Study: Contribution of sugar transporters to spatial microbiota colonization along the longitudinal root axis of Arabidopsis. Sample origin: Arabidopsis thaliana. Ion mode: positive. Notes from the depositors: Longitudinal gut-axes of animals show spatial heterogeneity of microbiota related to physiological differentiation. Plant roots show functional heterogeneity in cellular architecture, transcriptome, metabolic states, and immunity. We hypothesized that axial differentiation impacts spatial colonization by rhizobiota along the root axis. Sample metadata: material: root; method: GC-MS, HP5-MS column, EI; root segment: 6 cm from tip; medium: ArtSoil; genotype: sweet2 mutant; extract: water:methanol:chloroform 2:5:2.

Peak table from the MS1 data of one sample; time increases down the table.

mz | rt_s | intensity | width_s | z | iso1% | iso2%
577.1 | 1244 | 1.8e3 | 2 | 1 | 55 | -
322.9 | 1244 | 1.3e3 | 2 | - | - | -
235.0 | 1244 | 1.3e3 | 2 | - | - | -
459.9 | 1244 | 1.2e3 | 2 | - | - | -
489.1 | 1244 | 3.0e3 | 2 | 1 | 44 | -
266.0 | 1244 | 2.4e3 | 2 | - | - | -
458.9 | 1244 | 1.9e3 | 2 | - | - | -
533.0 | 1244 | 1.2e3 | 1 | 1 | 43 | -
491.0 | 1244 | 1.1e3 | 2 | 1 | 45 | -
477.0 | 1245 | 1.2e3 | 2 | - | - | -
531.2 | 1245 | 1.1e3 | 1 | 1 | 49 | -
204.1 | 1251 | 4.7e3 | 2 | - | - | -
361.1 | 1251 | 3.0e3 | 2 | 1 | 24 | 18
243.0 | 1256 | 1.5e3 | 2 | - | - | -
169.0 | 1256 | 2.1e3 | 2 | - | - | -
361.2 | 1256 | 5.2e3 | 2 | 1 | 35 | 18
196.0 | 1256 | 1.8e3 | 2 | - | - | -
271.1 | 1256 | 1.4e3 | 2 | - | - | -
451.1 | 1259 | 2.9e3 | 2 | - | - | -
156.0 | 1259 | 2.8e3 | 2 | - | - | -
373.0 | 1259 | 1.7e3 | 2 | - | - | -
187.0 | 1259 | 1.6e3 | 2 | - | - | -
389.0 | 1259 | 1.5e3 | 2 | - | - | -
312.9 | 1259 | 1.3e3 | 3 | - | - | -
467.0 | 1259 | 1.3e3 | 2 | 1 | 44 | -
453.0 | 1259 | 1.2e3 | 1 | 1 | 24 | -
452.0 | 1259 | 1.5e3 | 2 | - | - | -
529.1 | 1259 | 1.4e3 | 2 | 1 | 47 | 29
312.0 | 1260 | 1.2e3 | 2 | - | - | -
361.1 | 1260 | 2.9e3 | 2 | 1 | 33 | 19
271.0 | 1260 | 1.1e3 | 2 | 1 | 31 | -
204.1 | 1262 | 4.4e3 | 2 | - | - | -
67.0 | 1262 | 1.8e3 | 2 | - | - | -
197.0 | 1263 | 3.8e3 | 2 | 1 | 21 | 10
259.0 | 1263 | 1.4e3 | 2 | 1 | 20 | -
315.0 | 1263 | 1.6e3 | 3 | - | - | -
221.1 | 1266 | 4.5e3 | 3 | - | - | -
369.1 | 1266 | 1.4e3 | 2 | - | - | -
222.0 | 1266 | 1.3e3 | 2 | - | - | -
295.1 | 1266 | 2.3e3 | 2 | 1 | 27 | -
166.0 | 1266 | 1.1e3 | 4 | - | - | -
84.0 | 1267 | 3.1e3 | 2 | - | - | -
157.0 | 1267 | 2.9e3 | 2 | - | - | -
82.0 | 1267 | 2.8e3 | 2 | - | - | -
231.1 | 1267 | 1.5e3 | 2 | - | - | -
341.2 | 1267 | 7.0e3 | 2 | 1 | 33 | -
129.0 | 1267 | 6.6e3 | 2 | - | - | -
111.1 | 1267 | 6.4e3 | 2 | - | - | -
71.1 | 1267 | 6.2e3 | 2 | - | - | -
83.1 | 1267 | 6.2e3 | 2 | - | - | -
145.1 | 1267 | 5.4e3 | 2 | - | - | -
213.1 | 1267 | 5.2e3 | 2 | 1 | 16 | -
95.1 | 1267 | 5.0e3 | 2 | - | - | -
98.0 | 1267 | 4.2e3 | 2 | - | - | -
143.0 | 1267 | 3.1e3 | 2 | - | - | -
113.1 | 1267 | 3.1e3 | 2 | - | - | -
109.0 | 1267 | 2.6e3 | 2 | - | - | -
123.0 | 1267 | 2.3e3 | 2 | - | - | -
229.1 | 1267 | 2.2e3 | 2 | - | - | -
172.0 | 1267 | 2.0e3 | 2 | - | - | -
173.0 | 1267 | 2.0e3 | 2 | - | - | -
325.2 | 1267 | 2.0e3 | 2 | - | - | -
170.0 | 1267 | 1.8e3 | 2 | - | - | -
185.1 | 1267 | 1.8e3 | 2 | 1 | 20 | -
110.0 | 1267 | 1.5e3 | 2 | - | - | -
171.0 | 1267 | 1.5e3 | 2 | - | - | -
198.0 | 1267 | 1.4e3 | 1 | - | - | -
357.3 | 1267 | 4.7e3 | 2 | 1 | 30 | 10
247.1 | 1267 | 4.7e3 | 2 | 1 | 25 | -
70.1 | 1267 | 3.8e3 | 2 | - | - | -
159.0 | 1267 | 3.4e3 | 2 | 1 | 20 | -
139.1 | 1267 | 3.1e3 | 2 | - | - | -
112.0 | 1267 | 2.9e3 | 2 | - | - | -
99.1 | 1267 | 2.6e3 | 2 | - | - | -
246.1 | 1267 | 2.5e3 | 2 | - | - | -
215.1 | 1267 | 2.2e3 | 2 | - | - | -
266.1 | 1267 | 1.8e3 | 3 | - | - | -
137.0 | 1267 | 1.7e3 | 3 | - | - | -
228.1 | 1267 | 1.4e3 | 2 | - | - | -
497.4 | 1267 | 1.4e3 | 2 | 1 | 36 | -
138.0 | 1267 | 1.4e3 | 2 | - | - | -
288.1 | 1267 | 1.3e3 | 2 | 1 | 27 | -
395.3 | 1267 | 1.2e3 | 1 | 1 | 27 | -
408.2 | 1271 | 1.2e3 | 1 | 1 | 30 | -
125.0 | 1271 | 2.5e3 | 4 | - | - | -
138.1 | 1271 | 1.9e3 | 2 | - | - | -
68.0 | 1271 | 1.6e3 | 3 | - | - | -
129.0 | 1271 | 8.4e3 | 3 | - | - | -
83.1 | 1271 | 8.1e3 | 3 | - | - | -
71.1 | 1271 | 7.6e3 | 3 | - | - | -
213.1 | 1271 | 6.8e3 | 2 | 1 | 21 | -
98.0 | 1271 | 6.7e3 | 3 | - | - | -
159.0 | 1271 | 6.4e3 | 2 | 1 | 15 | -
247.1 | 1271 | 6.1e3 | 2 | 1 | 24 | -
145.0 | 1271 | 6.1e3 | 2 | - | - | -
85.1 | 1271 | 5.8e3 | 3 | - | - | -
95.1 | 1271 | 5.5e3 | 3 | - | - | -
143.0 | 1271 | 5.2e3 | 2 | 1 | 19 | -
70.1 | 1271 | 4.9e3 | 3 | - | - | -
112.1 | 1271 | 4.6e3 | 3 | - | - | -
139.1 | 1271 | 4.5e3 | 2 | - | - | -
246.1 | 1271 | 4.0e3 | 2 | - | - | -
84.0 | 1271 | 3.8e3 | 3 | - | - | -
157.0 | 1271 | 3.6e3 | 3 | - | - | -
215.1 | 1271 | 3.2e3 | 2 | - | - | -
123.1 | 1271 | 3.1e3 | 3 | - | - | -
325.2 | 1271 | 2.9e3 | 3 | 1 | 30 | -
72.0 | 1271 | 2.4e3 | 5 | - | - | -
171.0 | 1271 | 2.2e3 | 3 | - | - | -
130.0 | 1271 | 2.1e3 | 4 | - | - | -
158.0 | 1271 | 1.7e3 | 7 | - | - | -
230.0 | 1271 | 1.6e3 | 2 | - | - | -
128.0 | 1271 | 1.6e3 | 4 | - | - | -
257.0 | 1271 | 1.5e3 | 3 | 1 | 30 | -
198.0 | 1271 | 1.5e3 | 3 | - | - | -
168.0 | 1271 | 1.3e3 | 2 | - | - | -
184.0 | 1271 | 1.1e3 | 3 | - | - | -
114.0 | 1271 | 1.1e3 | 3 | - | - | -
111.1 | 1272 | 1.0e4 | 3 | - | - | -
97.1 | 1272 | 8.5e3 | 3 | - | - | -
357.3 | 1272 | 8.0e3 | 3 | 1 | 27 | -
132.0 | 1272 | 5.3e3 | 3 | - | - | -
113.1 | 1272 | 4.1e3 | 3 | - | - | -
82.0 | 1272 | 3.7e3 | 3 | - | - | -
229.1 | 1272 | 3.7e3 | 3 | - | - | -
169.1 | 1272 | 3.7e3 | 3 | - | - | -
109.1 | 1272 | 3.6e3 | 3 | - | - | -
231.1 | 1272 | 3.3e3 | 2 | - | - | -
172.0 | 1272 | 3.2e3 | 2 | - | - | -
173.1 | 1272 | 3.2e3 | 3 | - | - | -
228.1 | 1272 | 3.1e3 | 2 | - | - | -
170.1 | 1272 | 2.7e3 | 2 | - | - | -
497.4 | 1272 | 2.6e3 | 3 | 1 | 34 | -
266.2 | 1272 | 2.3e3 | 3 | - | - | -
154.1 | 1272 | 2.3e3 | 3 | - | - | -
110.0 | 1272 | 2.0e3 | 3 | - | - | -
356.1 | 1272 | 1.5e3 | 4 | - | - | -
140.0 | 1272 | 1.1e3 | 3 | - | - | -
81.0 | 1272 | 4.1e3 | 3 | - | - | -
67.0 | 1272 | 3.2e3 | 3 | - | - | -
116.0 | 1272 | 2.2e3 | 3 | - | - | -
121.0 | 1272 | 1.5e3 | 4 | - | - | -
99.1 | 1272 | 3.7e3 | 3 | - | - | -
137.0 | 1272 | 2.0e3 | 3 | - | - | -
196.0 | 1272 | 1.3e3 | 3 | - | - | -
199.0 | 1272 | 1.2e3 | 3 | - | - | -
141.1 | 1272 | 1.5e3 | 3 | - | - | -
156.0 | 1272 | 4.2e3 | 3 | - | - | -
117.0 | 1273 | 8.8e3 | 3 | 1 | 17 | -
395.3 | 1273 | 1.9e3 | 3 | - | - | -
155.0 | 1273 | 1.4e3 | 4 | - | - | -
415.1 | 1273 | 1.2e3 | 3 | 1 | 36 | -
185.1 | 1273 | 7.0e3 | 2 | - | - | -
324.3 | 1273 | 3.1e3 | 1 | - | - | -
414.3 | 1273 | 2.4e3 | 2 | - | - | -
186.0 | 1273 | 1.7e3 | 2 | - | - | -
297.0 | 1273 | 1.2e3 | 3 | - | - | -
67.0 | 1277 | 1.6e3 | 2 | - | - | -
232.0 | 1277 | 1.1e3 | 5 | - | - | -
156.2 | 1277 | 1.3e3 | 2 | - | - | -
324.1 | 1281 | 1.2e3 | 2 | - | - | -
361.1 | 1281 | 1.5e3 | 3 | - | - | -
179.0 | 1283 | 3.6e3 | 2 | - | - | -
206.1 | 1284 | 2.6e3 | 1 | - | - | -
319.1 | 1284 | 1.7e3 | 2 | 1 | 34 | 27
159.0 | 1284 | 1.5e3 | 2 | - | - | -
233.0 | 1284 | 1.5e3 | 2 | - | - | -
239.1 | 1284 | 9.4e3 | 2 | 1 | 20 | 7
205.1 | 1284 | 5.2e3 | 2 | - | - | -
189.0 | 1284 | 2.4e3 | 4 | - | - | -
173.0 | 1284 | 1.1e3 | 2 | - | - | -
305.1 | 1284 | 1.1e3 | 2 | - | - | -
137.0 | 1284 | 2.3e3 | 2 | - | - | -
243.0 | 1284 | 1.2e3 | 2 | - | - | -
206.1 | 1287 | 3.0e3 | 2 | - | - | -
477.0 | 1287 | 1.2e3 | 2 | 1 | 48 | -
225.0 | 1287 | 1.1e3 | 2 | - | - | -
265.0 | 1288 | 7.9e3 | 2 | - | - | -
413.0 | 1288 | 2.6e3 | 2 | 1 | 45 | -
219.1 | 1288 | 2.5e3 | 3 | - | - | -
384.9 | 1288 | 1.5e3 | 2 | - | - | -
322.9 | 1288 | 1.3e3 | 2 | - | - | -
415.1 | 1288 | 1.0e4 | 2 | - | - | -
505.2 | 1288 | 9.8e3 | 2 | 1 | 35 | 18
401.0 | 1288 | 9.8e3 | 2 | 1 | 37 | -
370.1 | 1288 | 6.7e3 | 2 | - | - | -
325.0 | 1288 | 6.5e3 | 2 | 1 | 36 | -
279.1 | 1288 | 5.6e3 | 2 | - | - | -
268.0 | 1288 | 4.9e3 | 2 | - | - | -
339.0 | 1288 | 4.9e3 | 2 | - | - | -
416.0 | 1288 | 4.8e3 | 2 | - | - | -
399.0 | 1288 | 4.4e3 | 2 | 1 | 39 | -
371.1 | 1288 | 4.1e3 | 2 | 1 | 26 | 22
460.9 | 1288 | 3.3e3 | 2 | 1 | 38 | -
403.0 | 1288 | 3.2e3 | 2 | 1 | 37 | -
489.1 | 1288 | 3.1e3 | 2 | - | - | -
577.2 | 1288 | 2.7e3 | 2 | 1 | 54 | -
459.0 | 1288 | 2.1e3 | 2 | 1 | 44 | -
340.0 | 1288 | 2.0e3 | 2 | - | - | -
285.0 | 1288 | 1.9e3 | 2 | - | - | -
535.0 | 1288 | 1.9e3 | 2 | 1 | 39 | -
353.1 | 1288 | 1.8e3 | 2 | - | - | -
579.1 | 1288 | 1.5e3 | 2 | 1 | 28 | -
487.1 | 1288 | 1.4e3 | 1 | - | - | -
443.1 | 1288 | 1.2e3 | 2 | - | - | -
491.0 | 1288 | 1.1e3 | 2 | 1 | 44 | -
205.0 | 1288 | 5.8e3 | 2 | - | - | -
145.0 | 1288 | 4.2e3 | 2 | - | - | -
280.0 | 1288 | 3.2e3 | 2 | - | - | -
417.0 | 1288 | 3.0e3 | 2 | 1 | 39 | -
266.0 | 1288 | 3.0e3 | 2 | - | - | -
475.0 | 1288 | 3.0e3 | 2 | - | - | -
490.1 | 1288 | 1.7e3 | 2 | - | - | -
476.0 | 1288 | 1.6e3 | 2 | - | - | -
235.0 | 1288 | 1.5e3 | 2 | - | - | -
299.0 | 1288 | 1.2e3 | 3 | - | - | -
156.2 | 1292 | 1.5e3 | 2 | - | - | -
297.0 | 1296 | 1.8e3 | 2 | 1 | 26 | -
107.0 | 1296 | 1.6e3 | 5 | - | - | -
361.1 | 1296 | 1.6e3 | 3 | - | - | -
362.1 | 1296 | 1.2e3 | 1 | - | - | -
137.0 | 1296 | 3.2e3 | 2 | - | - | -
239.0 | 1296 | 3.1e3 | 2 | - | - | -
158.9 | 1296 | 1.9e3 | 2 | - | - | -
157.0 | 1296 | 2.2e3 | 3 | - | - | -
219.0 | 1297 | 2.7e3 | 3 | - | - | -
357.1 | 1297 | 2.6e3 | 2 | 1 | 33 | 20
189.0 | 1297 | 2.5e3 | 4 | - | - | -
203.0 | 1297 | 1.5e3 | 3 | - | - | -
257.0 | 1297 | 1.4e3 | 4 | - | - | -
220.0 | 1297 | 1.3e3 | 2 | - | - | -
216.1 | 1297 | 1.4e3 | 2 | - | - | -
197.1 | 1297 | 7.0e3 | 2 | 1 | 23 | 19
129.0 | 1297 | 6.5e3 | 3 | - | - | -
259.0 | 1297 | 2.3e3 | 2 | - | - | -
243.0 | 1297 | 1.3e3 | 4 | - | - | -
218.1 | 1297 | 5.7e3 | 3 | - | - | -
305.1 | 1297 | 2.9e3 | 2 | - | - | -
289.1 | 1297 | 2.8e3 | 2 | 1 | 23 | -
319.1 | 1297 | 2.4e3 | 2 | - | - | -
169.0 | 1297 | 1.9e3 | 4 | - | - | -
142.9 | 1297 | 1.7e3 | 4 | - | - | -
271.0 | 1297 | 1.5e3 | 4 | - | - | -
231.0 | 1297 | 1.4e3 | 3 | - | - | -
136.0 | 1297 | 1.3e3 | 4 | - | - | -
291.1 | 1297 | 1.1e3 | 2 | - | - | -
318.1 | 1297 | 3.7e3 | 2 | - | - | -
433.2 | 1297 | 2.2e3 | 2 | - | - | -
230.0 | 1297 | 2.1e3 | 2 | - | - | -
293.1 | 1297 | 1.6e3 | 2 | - | - | -
233.0 | 1297 | 1.5e3 | 3 | - | - | -
306.1 | 1297 | 1.4e3 | 2 | - | - | -
171.0 | 1297 | 1.2e3 | 2 | - | - | -
434.1 | 1298 | 1.2e3 | 2 | - | - | -
190.0 | 1298 | 1.1e3 | 5 | - | - | -
204.1 | 1307 | 5.2e3 | 2 | - | - | -
157.9 | 1309 | 1.5e3 | 8 | - | - | -
221.1 | 1309 | 5.0e3 | 2 | 1 | 25 | -
295.0 | 1310 | 2.6e3 | 2 | 1 | 29 | -
369.1 | 1310 | 1.4e3 | 2 | 1 | 33 | -
157.0 | 1316 | 4.4e3 | 2 | - | - | -
101.0 | 1316 | 2.8e3 | 4 | - | - | -
116.0 | 1316 | 2.4e3 | 4 | - | - | -
233.1 | 1316 | 2.0e3 | 2 | - | - | -
162.0 | 1316 | 1.7e3 | 2 | - | - | -
175.0 | 1316 | 1.6e3 | 7 | - | - | -
141.0 | 1316 | 1.5e3 | 4 | - | - | -
118.0 | 1316 | 1.3e3 | 8 | - | - | -
101.9 | 1316 | 1.2e3 | 10 | - | - | -
199.0 | 1316 | 1.1e3 | 2 | - | - | -
117.0 | 1317 | 7.2e3 | 4 | - | - | -
309.1 | 1317 | 7.1e3 | 1 | 1 | 25 | 18
189.0 | 1317 | 5.4e3 | 2 | - | - | -
229.1 | 1317 | 4.8e3 | 2 | - | - | -
231.0 | 1317 | 4.2e3 | 2 | - | - | -
232.1 | 1317 | 4.1e3 | 2 | - | - | -
293.1 | 1317 | 3.7e3 | 1 | - | - | -
89.0 | 1317 | 3.6e3 | 4 | - | - | -
203.0 | 1317 | 3.2e3 | 2 | - | - | -
155.0 | 1317 | 3.2e3 | 2 | - | - | -
143.0 | 1317 | 3.0e3 | 2 | - | - | -
294.1 | 1317 | 2.8e3 | 2 | - | - | -
332.0 | 1317 | 2.4e3 | 6 | - | - | -
257.0 | 1317 | 2.4e3 | 2 | 1 | 26 | -
230.0 | 1317 | 2.3e3 | 2 | - | - | -
252.1 | 1317 | 2.2e3 | 2 | - | - | -
237.0 | 1317 | 1.9e3 | 2 | - | - | -
158.0 | 1317 | 1.9e3 | 3 | - | - | -
190.0 | 1317 | 1.9e3 | 2 | - | - | -
241.0 | 1317 | 1.7e3 | 2 | - | - | -
247.0 | 1317 | 1.5e3 | 2 | - | - | -
317.1 | 1317 | 1.4e3 | 1 | - | - | -
139.0 | 1317 | 1.4e3 | 4 | - | - | -
183.0 | 1317 | 1.4e3 | 2 | - | - | -
215.0 | 1317 | 1.3e3 | 2 | - | - | -
345.0 | 1317 | 1.3e3 | 2 | - | - | -
227.0 | 1317 | 1.2e3 | 2 | - | - | -
323.1 | 1317 | 1.1e3 | 1 | - | - | -
450.2 | 1317 | 9.1e3 | 2 | 1 | 44 | 27
319.1 | 1317 | 5.0e3 | 2 | 1 | 36 | 21
235.1 | 1317 | 3.8e3 | 2 | - | - | -
130.0 | 1317 | 3.3e3 | 2 | - | - | -
206.1 | 1317 | 3.1e3 | 1 | - | - | -
236.1 | 1317 | 2.4e3 | 2 | - | - | -
220.0 | 1317 | 1.9e3 | 2 | - | - | -
87.9 | 1317 | 1.7e3 | 6 | - | - | -
291.1 | 1317 | 1.3e3 | 2 | - | - | -
234.0 | 1317 | 1.2e3 | 2 | - | - | -
289.0 | 1317 | 1.2e3 | 2 | - | - | -
301.0 | 1317 | 1.1e3 | 2 | 1 | 25 | -
186.9 | 1317 | 1.1e3 | 2 | - | - | -
333.1 | 1317 | 2.0e3 | 2 | 1 | 27 | -
259.1 | 1317 | 1.5e3 | 2 | - | - | -
181.0 | 1317 | 1.2e3 | 7 | - | - | -
153.0 | 1317 | 1.1e3 | 5 | - | - | -
319.1 | 1319 | 2.9e3 | 2 | - | - | -
230.1 | 1319 | 3.9e3 | 2 | - | - | -
306.1 | 1319 | 1.6e3 | 2 | - | - | -
291.1 | 1319 | 1.2e3 | 2 | - | - | -
305.1 | 1319 | 3.6e3 | 2 | - | - | -
433.2 | 1319 | 3.3e3 | 2 | 1 | 33 | 28
320.1 | 1319 | 1.2e3 | 2 | - | - | -
293.1 | 1320 | 2.2e3 | 2 | - | - | -
318.1 | 1320 | 3.1e3 | 2 | - | - | -
183.1 | 1322 | 1.2e3 | 6 | - | - | -
354.2 | 1329 | 7.1e3 | 2 | - | - | -
219.0 | 1329 | 2.7e3 | 4 | - | - | -
450.2 | 1329 | 1.6e3 | 2 | - | - | -
270.0 | 1329 | 1.5e3 | 13 | - | - | -
347.0 | 1329 | 1.1e3 | 10 | - | - | -
401.0 | 1329 | 9.2e3 | 2 | 1 | 38 | -
265.0 | 1329 | 8.4e3 | 2 | - | - | -
205.0 | 1329 | 7.1e3 | 2 | - | - | -
279.0 | 1329 | 5.9e3 | 2 | - | - | -
339.0 | 1329 | 5.0e3 | 2 | - | - | -
145.0 | 1329 | 4.8e3 | 2 | - | - | -
266.0 | 1329 | 3.1e3 | 3 | - | - | -
489.1 | 1329 | 3.1e3 | 2 | 1 | 48 | -
353.1 | 1329 | 2.5e3 | 2 | - | - | -
413.1 | 1329 | 2.4e3 | 2 | 1 | 42 | -
340.0 | 1329 | 2.2e3 | 2 | - | - | -
459.0 | 1329 | 1.8e3 | 2 | 1 | 43 | -
473.0 | 1329 | 1.2e3 | 2 | - | - | -
505.2 | 1329 | 8.8e3 | 2 | 1 | 40 | 15
325.0 | 1329 | 7.0e3 | 2 | 1 | 36 | -
399.0 | 1329 | 4.3e3 | 2 | 1 | 35 | -
403.0 | 1329 | 3.4e3 | 3 | 1 | 38 | -
417.0 | 1329 | 3.3e3 | 2 | 1 | 24 | 20
206.1 | 1329 | 3.3e3 | 3 | - | - | -
475.0 | 1329 | 2.9e3 | 2 | 1 | 49 | -
280.1 | 1329 | 2.9e3 | 2 | - | - | -
460.9 | 1329 | 2.6e3 | 2 | 1 | 44 | -
235.0 | 1329 | 2.1e3 | 2 | - | - | -
285.0 | 1329 | 1.6e3 | 3 | - | - | -
578.2 | 1329 | 1.5e3 | 2 | - | - | -
477.0 | 1329 | 1.5e3 | 2 | 1 | 41 | -
322.9 | 1329 | 1.4e3 | 2 | - | - | -
386.9 | 1329 | 1.3e3 | 2 | 1 | 33 | -
384.9 | 1329 | 1.3e3 | 2 | 1 | 42 | -
487.0 | 1329 | 1.2e3 | 2 | 1 | 44 | -
250.9 | 1329 | 2.7e3 | 5 | - | - | -
577.2 | 1329 | 2.4e3 | 2 | - | - | -
535.0 | 1329 | 1.4e3 | 2 | - | - | -
121.0 | 1329 | 1.6e3 | 52 | - | - | -
67.0 | 1330 | 2.5e3 | 54 | - | - | -
361.2 | 1331 | 8.7e3 | 2 | 1 | 31 | 19
271.0 | 1331 | 2.0e3 | 4 | - | - | -
315.1 | 1331 | 3.5e3 | 2 | - | - | -
231.0 | 1331 | 1.3e3 | 4 | - | - | -
169.1 | 1331 | 4.6e3 | 2 | 1 | 21 | 15
243.1 | 1331 | 2.1e3 | 4 | - | - | -
230.0 | 1331 | 1.8e3 | 2 | - | - | -
299.0 | 1331 | 1.6e3 | 5 | 1 | 31 | -
319.1 | 1331 | 1.1e3 | 5 | - | - | -
258.0 | 1331 | 1.6e3 | 1 | - | - | -
316.0 | 1331 | 1.3e3 | 2 | - | - | -
110.0 | 1333 | 1.2e3 | 11 | - | - | -
156.9 | 1343 | 1.3e3 | 12 | - | - | -
183.1 | 1343 | 1.1e3 | 3 | - | - | -
157.8 | 1345 | 1.5e3 | 5 | - | - | -
165.9 | 1345 | 1.5e3 | 38 | - | - | -
249.9 | 1347 | 1.1e3 | 32 | - | - | -
125.1 | 1352 | 1.3e3 | 1 | - | - | -
295.0 | 1353 | 2.1e3 | 3 | - | - | -
369.0 | 1353 | 1.3e3 | 2 | - | - | -
165.9 | 1354 | 1.1e3 | 7 | - | - | -
87.9 | 1359 | 1.2e3 | 8 | - | - | -
158.0 | 1360 | 1.7e3 | 20 | - | - | -
134.0 | 1360 | 5.5e3 | 3 | - | - | -
190.0 | 1360 | 1.3e3 | 3 | - | - | -
63.0 | 1363 | 1.3e3 | 76 | - | - | -
271.1 | 1364 | 2.4e3 | 2 | - | - | -
361.2 | 1365 | 7.3e3 | 2 | 1 | 35 | 18
129.0 | 1365 | 4.2e3 | 4 | - | - | -
264.0 | 1365 | 3.6e3 | 2 | - | - | -
156.9 | 1365 | 1.7e3 | 6 | - | - | -
232.0 | 1365 | 1.6e3 | 2 | - | - | -
203.0 | 1365 | 1.4e3 | 5 | - | - | -
231.0 | 1365 | 1.2e3 | 3 | - | - | -
233.9 | 1365 | 1.2e3 | 2 | - | - | -
